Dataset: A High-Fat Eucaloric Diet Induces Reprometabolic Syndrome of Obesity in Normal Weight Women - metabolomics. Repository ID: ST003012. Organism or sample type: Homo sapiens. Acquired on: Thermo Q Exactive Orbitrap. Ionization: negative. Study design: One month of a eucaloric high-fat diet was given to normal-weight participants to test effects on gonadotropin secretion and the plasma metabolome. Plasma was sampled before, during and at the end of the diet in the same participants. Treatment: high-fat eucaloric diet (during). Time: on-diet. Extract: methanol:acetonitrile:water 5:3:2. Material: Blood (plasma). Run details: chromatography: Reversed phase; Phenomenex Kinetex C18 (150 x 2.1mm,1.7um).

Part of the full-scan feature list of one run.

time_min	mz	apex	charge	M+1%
1.88	263.056	7.1e4	-	-
1.88	276.054	3.2e5	1	23
1.88	152.967	3.0e5	-	-
1.88	222.066	2.3e5	-	-
1.88	135.044	1.3e5	-	-
1.88	279.049	1.1e5	-	-
1.88	322.082	1.0e5	-	-
1.88	262.059	9.9e4	-	-
1.88	105.018	8.9e4	-	-
1.88	383.193	8.7e4	-	-
1.88	323.078	8.4e4	-	-
1.88	315.182	8.2e4	-	-
1.88	163.076	7.1e4	-	-
1.88	358.015	7.0e4	-	-
1.88	304.071	6.2e4	-	-
1.88	99.007	6.1e4	-	-
1.88	155.045	5.0e4	-	-
1.88	77.968	4.9e4	-	-
1.89	302.099	3.4e5	-	-
1.89	242.074	2.3e5	-	-
1.89	569.366	2.1e5	-	-
1.89	182.988	1.9e5	-	-
1.89	619.290	1.5e5	-	-
1.89	324.094	1.4e5	-	-
1.89	135.894	1.2e5	-	-
1.89	127.039	1.2e5	-	-
1.89	309.062	1.1e5	-	-
1.89	378.242	9.5e4	-	-
1.89	734.412	8.4e4	-	-
1.89	781.419	7.9e4	-	-
1.89	269.070	7.0e4	-	-
1.89	254.151	5.8e4	-	-
1.89	279.164	3.2e5	-	-
1.89	323.169	1.0e5	-	-
1.89	115.006	7.9e4	-	-
1.89	567.350	5.5e4	-	-
1.90	551.254	2.7e5	1	31
1.90	73.028	2.7e5	-	-
1.90	211.046	2.3e5	-	-
1.90	87.044	2.2e5	-	-
1.90	166.040	1.5e5	-	-
1.90	169.086	9.2e4	-	-
1.90	157.061	7.7e4	-	-
1.90	379.157	7.2e4	-	-
1.90	189.077	6.2e4	-	-
1.90	254.961	4.4e4	-	-
1.90	267.124	4.3e5	1	16
1.90	291.200	4.1e5	1	16
1.90	134.024	2.9e5	-	-
1.90	243.160	2.3e5	-	-
1.90	375.182	1.2e5	-	-
1.90	526.316	1.1e5	-	-
1.90	512.300	9.8e4	-	-
1.90	255.160	8.2e4	-	-
1.90	149.009	7.7e4	-	-
1.90	178.941	5.8e4	-	-
1.90	190.954	5.3e4	-	-
1.91	183.012	9.0e4	-	-
1.92	353.201	4.2e5	1	22
1.92	138.019	2.9e5	-	-
1.92	584.358	7.0e4	-	-
1.92	108.005	5.6e4	-	-
1.92	184.949	5.5e4	-	-
1.92	206.898	5.4e4	-	-
1.92	172.040	2.4e5	-	-
1.92	115.919	1.3e5	-	-
1.92	557.329	1.3e5	-	-
1.92	452.279	1.2e5	-	-
1.92	223.028	1.2e5	-	-
1.92	612.262	1.2e5	-	-
1.92	241.039	1.1e5	-	-
1.92	595.495	9.1e4	-	-
1.92	305.161	7.9e4	-	-
1.92	127.075	6.8e4	-	-
1.92	624.315	6.3e4	-	-
1.92	449.256	5.9e4	-	-
1.92	261.026	5.0e4	-	-
1.92	857.676	4.6e4	-	-
1.92	169.061	4.3e4	-	-
1.92	156.004	4.0e4	-	-
1.93	100.932	3.3e5	-	-
1.93	313.115	2.2e5	-	-
1.93	253.094	2.1e5	-	-
1.93	397.227	1.9e5	-	-
1.93	144.922	1.9e5	-	-
1.93	271.229	1.7e5	-	-
1.93	323.190	1.1e5	-	-
1.93	229.181	1.0e5	-	-
1.93	866.553	7.9e4	-	-
1.93	393.172	7.8e4	-	-
1.93	337.185	6.2e4	-	-
1.93	441.254	5.4e4	-	-
1.93	305.216	1.6e5	-	-
1.93	432.312	1.3e5	-	-
1.93	136.039	1.0e5	-	-
1.93	208.118	5.3e4	-	-
1.94	156.066	1.4e5	-	-
1.94	151.039	1.1e5	-	-
1.94	720.898	1.0e5	2	68
1.94	305.033	7.2e4	-	-
